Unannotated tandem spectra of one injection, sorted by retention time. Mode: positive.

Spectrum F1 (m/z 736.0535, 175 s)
645.0092 (24), 644.0118 (93), 623.0305 (16), 622.0280 (100), 602.0211 (14), 386.0200 (5), 377.0143 (43), 167.0203 (7), 149.0093 (12), 131.0014 (54), 115.0374 (11)

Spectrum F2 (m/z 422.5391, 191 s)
415.9735 (16), 413.9746 (10), 393.9603 (16), 373.9654 (10), 351.0845 (34), 334.0602 (23), 333.0777 (68), 316.0511 (24), 291.0638 (15), 290.0698 (17), 230.0505 (13), 212.0372 (12), 149.0117 (61), 131.0017 (100), 112.9896 (22), 98.9754 (15)

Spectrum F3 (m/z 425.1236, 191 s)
417.9737 (7), 415.9795 (7), 413.9758 (9), 393.9723 (15), 351.0870 (21), 334.0677 (11), 333.0737 (46), 316.0501 (18), 291.0626 (9), 290.0680 (12), 287.9492 (11), 273.0551 (21), 232.0268 (7), 231.0465 (7), 230.0509 (8), 167.0247 (13), 149.0123 (36), 131.0015 (100), 112.9912 (21)

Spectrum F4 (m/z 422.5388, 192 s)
413.9878 (9), 393.9775 (9), 351.0837 (8), 274.9321 (9), 230.0505 (10), 167.0211 (7), 149.0121 (49), 132.0056 (10), 131.0019 (100), 112.9915 (9), 98.9785 (9)

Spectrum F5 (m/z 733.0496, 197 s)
645.0159 (10), 644.0100 (63), 640.9965 (6), 623.0406 (11), 622.0281 (100), 603.0204 (4), 602.0157 (11), 386.0194 (9), 377.0172 (48), 167.0206 (4), 149.0122 (36), 131.0009 (50), 115.0374 (12), 112.9904 (8)

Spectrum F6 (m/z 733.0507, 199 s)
697.9888 (5), 677.9886 (5), 645.0050 (10), 644.0113 (97), 641.0000 (6), 623.0307 (14), 622.0276 (100), 602.0168 (17), 386.0250 (5), 377.0177 (49), 167.0213 (7), 149.0123 (25), 132.0037 (8), 131.0020 (54), 115.0364 (7)

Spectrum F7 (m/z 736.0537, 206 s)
645.0142 (18), 644.0103 (89), 641.0001 (4), 623.0314 (17), 622.0306 (100), 602.0156 (14), 397.0288 (5), 378.0251 (4), 377.0181 (48), 149.0112 (30), 131.0004 (33), 115.0343 (6)

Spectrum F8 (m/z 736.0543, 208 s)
645.0154 (18), 644.0128 (100), 641.0082 (4), 623.0261 (15), 622.0283 (86), 602.0217 (11), 423.0403 (3), 397.0200 (5), 377.0165 (30), 167.0224 (6), 149.0128 (25), 131.0021 (37), 116.0393 (4), 115.0365 (11)

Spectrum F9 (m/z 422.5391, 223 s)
415.9744 (10), 413.9742 (8), 393.9711 (14), 331.9485 (7), 149.0127 (53), 131.0015 (100), 112.9905 (19), 100.9915 (7), 98.9750 (12), 82.9820 (8)

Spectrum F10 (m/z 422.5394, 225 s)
393.9703 (9), 353.9488 (5), 351.9559 (5), 311.9473 (5), 149.0111 (46), 131.0012 (100), 112.9897 (14)

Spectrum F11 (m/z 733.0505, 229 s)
645.0107 (16), 644.0099 (99), 641.0018 (6), 624.0300 (6), 623.0303 (18), 622.0314 (100), 602.0238 (18), 397.0333 (8), 377.0162 (47), 149.0107 (37), 131.0016 (44), 115.0414 (6)

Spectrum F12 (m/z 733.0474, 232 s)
645.0173 (7), 644.0099 (70), 641.0007 (5), 623.0330 (11), 622.0304 (100), 602.0189 (5), 377.0171 (49), 149.0112 (29), 131.0019 (55), 115.0354 (9)

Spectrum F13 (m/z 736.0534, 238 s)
645.0180 (15), 644.0120 (79), 623.0405 (11), 622.0289 (100), 602.0294 (13), 397.0300 (4), 377.0164 (37), 149.0114 (19), 131.0018 (40), 115.0358 (6)

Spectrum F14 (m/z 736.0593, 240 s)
646.0278 (5), 645.0034 (11), 644.0126 (100), 641.0042 (6), 623.0342 (17), 622.0308 (97), 602.0171 (9), 378.0132 (4), 377.0144 (39), 151.0072 (5), 149.0121 (28), 131.0008 (51), 115.0361 (13)

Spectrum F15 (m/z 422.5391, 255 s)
413.9783 (8), 393.9702 (9), 351.9618 (7), 331.9570 (9), 288.9447 (6), 167.0239 (7), 149.0111 (33), 131.0012 (100), 112.9909 (17), 98.9749 (17), 82.9801 (8), 58.9619 (9)

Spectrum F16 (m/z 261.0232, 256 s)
223.0515 (5), 184.9888 (7), 168.9756 (7), 167.0204 (8), 166.9770 (11), 149.0112 (49), 138.9890 (3), 132.0036 (4), 131.0013 (100), 119.0014 (3), 112.9916 (14), 98.9765 (7)

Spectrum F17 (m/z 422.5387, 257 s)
415.9803 (7), 413.9702 (8), 393.9701 (8), 351.9582 (5), 336.9510 (5), 331.9532 (6), 149.0123 (44), 132.0047 (7), 131.0007 (100), 112.9901 (12)

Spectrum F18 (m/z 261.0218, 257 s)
184.9882 (4), 168.9740 (8), 167.0208 (13), 166.9767 (8), 149.0110 (42), 133.0005 (3), 132.0061 (6), 131.0011 (100), 112.9909 (9), 100.9901 (3), 82.9802 (3)

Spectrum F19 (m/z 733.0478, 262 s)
645.0124 (7), 644.0087 (58), 641.0005 (7), 623.0330 (17), 622.0287 (100), 602.0311 (11), 423.0352 (4), 397.0286 (6), 378.0272 (5), 377.0162 (38), 223.0501 (4), 149.0100 (13), 131.0012 (60), 115.0376 (6)

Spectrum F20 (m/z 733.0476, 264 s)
645.0157 (13), 644.0109 (81), 640.9964 (6), 623.0357 (16), 622.0307 (100), 621.9590 (5), 602.0229 (18), 377.0179 (65), 367.0148 (7), 167.0243 (10), 149.0108 (32), 131.0012 (61), 115.0331 (7)

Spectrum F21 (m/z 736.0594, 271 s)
645.0120 (13), 644.0109 (100), 623.0331 (12), 622.0306 (79), 602.0200 (13), 377.0172 (26), 149.0136 (17), 131.0018 (29), 115.0388 (8)

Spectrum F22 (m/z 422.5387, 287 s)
415.9673 (10), 413.9800 (13), 395.9575 (7), 393.9727 (9), 167.0212 (9), 149.0118 (53), 131.0020 (100), 112.9901 (16), 98.9764 (8)

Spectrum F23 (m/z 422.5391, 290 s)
415.9724 (5), 413.9740 (9), 393.9687 (12), 373.9676 (8), 331.9514 (7), 289.9415 (5), 167.0212 (8), 150.0151 (6), 149.0119 (31), 132.0044 (6), 131.0021 (100), 125.9906 (5), 112.9925 (8)

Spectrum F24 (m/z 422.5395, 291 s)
415.9712 (9), 413.9686 (9), 393.9730 (12), 373.9619 (9), 351.9611 (9), 331.9557 (10), 309.9541 (7), 287.9478 (9), 167.0242 (6), 149.0119 (44), 134.9922 (6), 131.0013 (100), 120.9806 (6), 112.9907 (12), 98.9765 (13), 82.9802 (7), 58.9646 (8)

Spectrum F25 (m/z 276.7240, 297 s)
246.1315 (4), 234.1452 (6), 209.1545 (29), 200.1494 (9), 191.1451 (7), 189.1217 (12), 188.1318 (5), 180.1140 (100), 171.1102 (40), 162.1035 (28), 160.0803 (8), 158.0837 (6), 151.0751 (28), 150.0842 (6), 142.0693 (14), 115.0387 (5), 112.1105 (4)

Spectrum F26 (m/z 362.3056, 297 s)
285.7300 (4), 276.7271 (5), 212.1601 (4), 209.1528 (23), 200.1472 (6), 195.1547 (3), 194.1506 (100), 191.1415 (5), 180.1140 (11), 171.1086 (2), 131.0029 (2)

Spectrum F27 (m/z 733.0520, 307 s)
644.0084 (37), 623.0312 (12), 622.0298 (100), 602.0134 (8), 386.0280 (6), 377.0143 (38), 151.0084 (6), 149.0140 (17), 130.9999 (18), 115.0365 (12)

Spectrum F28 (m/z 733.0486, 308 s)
645.0089 (9), 644.0122 (83), 624.0433 (9), 623.0271 (11), 622.0280 (100), 602.0175 (15), 377.0175 (57), 149.0121 (32), 131.0006 (67), 115.0365 (11)

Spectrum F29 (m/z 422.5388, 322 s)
415.9757 (10), 413.9727 (6), 393.9721 (12), 331.9551 (7), 311.9514 (7), 269.9350 (5), 167.0242 (9), 151.0080 (5), 149.0122 (41), 131.0017 (100), 112.9903 (14), 98.9760 (11), 58.9632 (5)

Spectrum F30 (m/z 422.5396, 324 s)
415.9748 (10), 413.9778 (8), 393.9673 (12), 353.9573 (6), 307.9944 (6), 167.0135 (6), 151.0076 (12), 149.0112 (38), 132.0098 (6), 131.0013 (100), 112.9926 (14), 98.9773 (14)

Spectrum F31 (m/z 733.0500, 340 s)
645.0081 (9), 644.0114 (68), 623.0345 (21), 622.0297 (100), 602.0273 (16), 377.0216 (45), 367.0152 (8), 149.0118 (23), 131.0003 (39)

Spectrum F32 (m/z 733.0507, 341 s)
645.0163 (17), 644.0127 (74), 623.0358 (17), 622.0305 (100), 602.0274 (10), 377.0172 (49), 151.0053 (9), 149.0126 (32), 131.0004 (30), 115.0365 (8)

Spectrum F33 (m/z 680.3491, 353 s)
625.2847 (100), 565.2638 (40), 507.2235 (6), 505.2410 (25), 447.2008 (8), 445.2177 (20), 363.2173 (6), 345.2058 (12), 303.1956 (5), 286.1861 (5), 285.1872 (25), 245.1561 (7), 243.1740 (7), 226.1673 (6), 225.1639 (31), 185.1301 (21), 183.1154 (6), 157.0973 (8), 143.0846 (12), 131.0840 (6), 130.9997 (8), 109.0637 (5)

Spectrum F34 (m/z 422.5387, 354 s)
413.9807 (11), 393.9751 (13), 353.9531 (6), 351.9581 (7), 289.9470 (6), 287.9484 (8), 269.9393 (6), 167.0231 (17), 151.0031 (8), 149.0116 (47), 131.0016 (100), 98.9747 (15)

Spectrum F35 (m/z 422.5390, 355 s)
415.9610 (5), 413.9817 (6), 393.9678 (8), 331.9509 (7), 311.9493 (7), 167.0222 (7), 149.0120 (28), 132.0056 (5), 131.0011 (100), 112.9906 (11), 98.9747 (5)

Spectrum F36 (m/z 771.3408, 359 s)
771.3401 (100), 713.3261 (3), 712.3231 (12), 711.3191 (29), 652.3010 (4), 651.2995 (9), 592.2839 (2), 591.2809 (5), 533.2341 (1), 531.2554 (2), 473.2138 (1), 471.2364 (1), 413.1934 (1), 411.2117 (1), 329.2123 (2), 271.1669 (2), 269.1881 (2), 251.1773 (2), 211.1481 (3), 131.0843 (1), 111.0794 (2), 93.0711 (1)

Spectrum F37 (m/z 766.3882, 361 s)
712.3248 (10), 711.3201 (100), 651.3002 (31), 591.2767 (15), 531.2556 (10), 473.2191 (5), 471.2349 (7), 431.2433 (6), 372.2231 (4), 371.2221 (14), 329.2115 (9), 312.2025 (4), 311.2000 (22), 271.1661 (7), 269.1902 (8), 251.1775 (19), 211.1479 (12), 183.1162 (6), 171.1137 (4), 145.0991 (4), 131.0850 (4), 111.0800 (5)

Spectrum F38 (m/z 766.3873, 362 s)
712.3254 (8), 711.3198 (100), 651.3006 (41), 593.2554 (6), 591.2775 (21), 531.2536 (10), 473.2173 (5), 471.2343 (7), 431.2430 (6), 371.2205 (13), 329.2118 (12), 312.2040 (5), 311.2011 (24), 271.1700 (10), 269.1895 (8), 251.1801 (14), 213.1275 (4), 211.1497 (14), 171.1189 (4), 169.1006 (8), 145.1006 (5), 111.0796 (6)

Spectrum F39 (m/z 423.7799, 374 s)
402.1989 (25), 401.1965 (100), 384.1931 (9), 383.1860 (51), 345.1759 (8), 344.1748 (15), 326.1634 (17), 316.1433 (17), 308.1513 (7), 298.6820 (23), 298.1852 (65), 298.1335 (11), 292.1902 (7), 289.6816 (7), 289.1798 (22), 272.1525 (7), 254.1415 (15), 167.0232 (6), 149.0109 (15), 139.1489 (10), 131.0001 (21), 83.0871 (21)

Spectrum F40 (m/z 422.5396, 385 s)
415.9775 (11), 413.9784 (19), 393.9711 (14), 331.9586 (13), 289.9417 (10), 167.0239 (8), 152.1080 (18), 149.0112 (69), 132.9971 (12), 131.0007 (100), 117.0696 (10), 112.9901 (21), 91.0521 (11)

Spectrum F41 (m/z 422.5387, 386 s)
393.9705 (10), 377.0172 (8), 353.9538 (7), 331.9545 (10), 188.9574 (7), 167.0209 (8), 152.1144 (7), 149.0107 (35), 131.0008 (100), 119.0010 (8), 112.9921 (21), 100.9905 (8), 86.9751 (8)

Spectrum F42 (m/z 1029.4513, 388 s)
1029.4518 (100), 971.4352 (2), 970.4324 (7), 969.4305 (12), 911.4031 (1), 910.4056 (1), 909.4083 (3), 849.3941 (1), 789.3691 (1), 729.3420 (1), 523.2130 (1), 467.2806 (1), 407.2536 (1), 329.2252 (1), 111.0809 (1)

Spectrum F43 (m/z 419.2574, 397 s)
413.9693 (14), 391.9727 (16), 359.2334 (18), 304.2250 (26), 244.2066 (17), 213.1653 (15), 212.1650 (45), 200.0700 (56), 152.1421 (14), 149.0122 (50), 142.1604 (25), 131.0014 (100), 120.0809 (25), 98.9754 (21)

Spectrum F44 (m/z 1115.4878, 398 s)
1115.4874 (100), 1057.4761 (2), 1056.4701 (5), 1055.4723 (8), 996.4517 (1), 995.4443 (2), 935.4348 (1)

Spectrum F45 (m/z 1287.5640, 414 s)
1287.5594 (100), 1230.5508 (1), 1229.5427 (2), 1228.5426 (5), 1227.5391 (9), 1169.5266 (1), 1168.5270 (1), 1167.5212 (2), 1108.5027 (1), 708.3745 (1), 652.2664 (1), 468.2954 (1), 467.2959 (1)

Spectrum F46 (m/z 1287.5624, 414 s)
1287.5601 (100), 1229.5464 (2), 1228.5419 (5), 1227.5441 (8), 1168.5159 (1), 1167.5292 (2), 1107.4874 (1), 652.2634 (1), 527.3181 (1), 161.1310 (1)

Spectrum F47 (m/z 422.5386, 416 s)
413.9779 (14), 393.9746 (10), 331.9538 (11), 291.9452 (9), 290.9233 (10), 289.9441 (10), 167.0242 (13), 151.0091 (10), 149.0115 (51), 134.9922 (12), 131.0012 (100), 112.9917 (9), 100.9925 (11), 98.9749 (18), 58.9623 (9)

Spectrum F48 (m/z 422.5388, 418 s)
415.9752 (18), 395.9664 (15), 393.9771 (12), 373.9709 (15), 151.0087 (16), 149.0111 (75), 131.0012 (100), 112.9917 (30), 82.9799 (13)

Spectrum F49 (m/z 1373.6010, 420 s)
1373.5979 (100), 1316.5977 (1), 1315.5920 (2), 1314.5823 (5), 1313.5769 (5), 1255.5576 (1), 1254.5531 (1), 1253.5432 (1), 695.2759 (1)

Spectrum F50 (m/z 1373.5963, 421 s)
1373.5978 (100), 1315.5725 (2), 1314.5813 (4), 1313.5765 (7), 1255.5702 (1), 1254.5664 (1), 1253.5463 (1), 854.4278 (1)

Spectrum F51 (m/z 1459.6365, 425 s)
1459.6346 (100), 1402.6367 (1), 1401.6310 (2), 1400.6145 (4), 1399.6167 (7), 1340.5740 (1), 1339.5972 (1), 880.4555 (1), 738.3016 (1), 528.2259 (1)

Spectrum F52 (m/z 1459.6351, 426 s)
1459.6343 (100), 1401.6176 (2), 1400.6160 (3), 1399.6151 (6), 1341.6265 (1), 1340.6003 (1), 1339.5817 (2), 881.4361 (1), 880.4450 (1), 820.4357 (1), 738.7938 (1), 738.3007 (1), 639.3730 (1)

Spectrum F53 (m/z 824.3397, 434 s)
824.3451 (20), 798.3445 (35), 797.8409 (56), 797.3362 (100), 767.3220 (26), 707.3099 (20), 614.7664 (37), 614.2667 (50), 585.2544 (23), 584.7553 (30), 584.2583 (52), 556.2361 (26), 555.2383 (31), 554.7460 (24), 554.2406 (22), 526.2092 (22), 524.2385 (23), 496.2007 (25), 494.7288 (20), 406.1725 (21), 169.1000 (26), 111.0804 (37)

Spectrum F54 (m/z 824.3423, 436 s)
798.3370 (33), 797.8460 (72), 797.3347 (100), 767.8329 (37), 767.3265 (44), 614.7701 (43), 614.2667 (44), 584.7598 (43), 584.2568 (82), 555.2460 (24), 554.7498 (23), 554.2487 (48), 526.2156 (22), 525.2289 (24), 524.7367 (22), 496.7049 (23), 494.7268 (22), 494.2218 (25), 221.1305 (24), 169.0993 (26), 117.0685 (24), 111.0796 (27)

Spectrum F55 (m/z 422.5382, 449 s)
393.9691 (18), 331.9501 (16), 269.9390 (19), 151.0092 (21), 149.0110 (44), 131.0023 (100), 112.9906 (22)

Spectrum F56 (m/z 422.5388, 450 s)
376.5158 (17), 318.4924 (11), 298.4871 (14), 297.4878 (12), 149.0112 (37), 131.0007 (100)

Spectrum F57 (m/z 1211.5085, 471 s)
1211.5083 (43), 1186.5057 (13), 1186.0162 (19), 1185.5024 (63), 1185.0074 (98), 1184.5005 (100), 1155.4999 (20), 1154.9833 (30), 1154.4910 (21), 1124.9858 (14), 1124.4803 (14), 1094.4877 (10), 971.4258 (12), 954.4301 (11), 941.9036 (10), 882.3801 (10), 823.3698 (11), 722.3308 (13), 671.3133 (12), 662.3087 (10), 167.0871 (12), 111.0791 (29)

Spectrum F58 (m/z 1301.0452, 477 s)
1301.0522 (100), 1299.5400 (2), 1299.0415 (4), 1298.5437 (3), 1298.0487 (7), 1297.5406 (3), 1272.5485 (6), 1272.0404 (6), 1271.5393 (12), 1271.0393 (17), 1270.5436 (14), 1242.0209 (2), 1241.5363 (4), 1241.0310 (7), 1240.5225 (5), 1211.5249 (2), 1211.0201 (3), 1210.5062 (2), 997.9362 (3), 890.9149 (2), 143.0899 (2), 129.0684 (3)

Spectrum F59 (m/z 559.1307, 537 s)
559.1315 (100), 357.0650 (9), 287.0074 (4)

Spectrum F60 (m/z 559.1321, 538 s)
559.1297 (100), 226.0529 (3)

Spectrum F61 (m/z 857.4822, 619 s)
692.5799 (3), 691.5701 (12), 690.5709 (42), 689.5704 (100), 489.3933 (5), 468.4080 (3), 467.4123 (4), 461.3675 (4), 284.8141 (2), 283.0157 (4)

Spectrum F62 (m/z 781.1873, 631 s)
781.1874 (81), 723.4834 (3), 599.5075 (3), 373.0905 (4), 371.1004 (3), 361.0260 (4), 358.0726 (4), 357.0680 (6), 356.0711 (6), 355.0680 (7), 341.0204 (4), 299.0579 (4), 281.0509 (3), 223.0665 (4), 184.0731 (100), 146.9824 (6)

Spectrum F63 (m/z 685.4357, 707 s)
685.4360 (100), 158.9637 (1)

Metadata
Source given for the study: food metagenome
MS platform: maXis
Sample: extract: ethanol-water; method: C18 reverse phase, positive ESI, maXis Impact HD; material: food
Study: GFOP - Food - Plate1-26;28
Repository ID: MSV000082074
